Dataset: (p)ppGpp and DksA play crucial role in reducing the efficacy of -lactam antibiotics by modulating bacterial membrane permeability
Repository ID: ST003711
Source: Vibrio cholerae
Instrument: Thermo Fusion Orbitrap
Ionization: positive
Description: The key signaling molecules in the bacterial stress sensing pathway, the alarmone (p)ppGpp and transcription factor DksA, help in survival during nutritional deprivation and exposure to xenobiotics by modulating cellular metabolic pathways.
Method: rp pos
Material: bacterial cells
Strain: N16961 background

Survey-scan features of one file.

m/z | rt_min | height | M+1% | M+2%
190.0710 | 4.30 | 5.7e3 | - | -
345.2133 | 4.33 | 2.9e4 | - | -
244.1115 | 4.33 | 1.8e4 | - | -
351.0412 | 4.33 | 1.2e4 | - | -
237.1843 | 4.33 | 7.1e3 | - | -
173.0809 | 4.33 | 7.0e3 | - | -
201.1121 | 4.33 | 4.1e3 | - | -
395.6771 | 4.36 | 3.5e4 | - | -
627.6430 | 4.36 | 3.4e4 | - | -
630.6518 | 4.36 | 3.0e4 | 58 | -
620.6487 | 4.36 | 2.1e4 | - | -
610.1589 | 4.36 | 1.9e4 | 52 | -
208.1332 | 4.36 | 1.5e4 | - | -
636.1294 | 4.36 | 1.3e4 | - | -
625.6395 | 4.36 | 1.2e4 | - | -
357.2496 | 4.36 | 1.0e4 | - | -
641.6422 | 4.36 | 9.7e3 | - | -
363.1400 | 4.36 | 5.5e3 | - | -
376.6460 | 4.39 | 1.7e4 | - | -
405.1981 | 4.39 | 1.3e4 | - | -
192.1383 | 4.39 | 9.6e3 | - | -
138.0550 | 4.42 | 1.7e4 | - | -
494.1440 | 4.42 | 1.2e4 | - | -
203.1642 | 4.42 | 8.9e3 | - | -
213.2213 | 4.42 | 4.7e3 | - | -
215.1390 | 4.45 | 1.9e4 | - | -
127.0503 | 4.47 | 2.4e4 | - | -
190.0710 | 4.47 | 7.3e3 | - | -
218.1832 | 4.47 | 5.1e3 | - | -
348.1766 | 4.50 | 2.8e4 | - | -
212.0529 | 4.50 | 2.2e4 | - | -
586.1884 | 4.50 | 2.1e4 | 42 | -
100.0758 | 4.50 | 1.7e4 | - | -
203.1278 | 4.50 | 6.3e3 | - | -
195.1379 | 4.50 | 6.2e3 | - | -
160.0968 | 4.53 | 5.5e3 | - | -
332.1816 | 4.56 | 3.4e4 | - | -
762.2688 | 4.56 | 3.4e4 | 29 | -
144.0656 | 4.56 | 2.5e4 | - | -
205.0119 | 4.56 | 6.0e3 | - | -
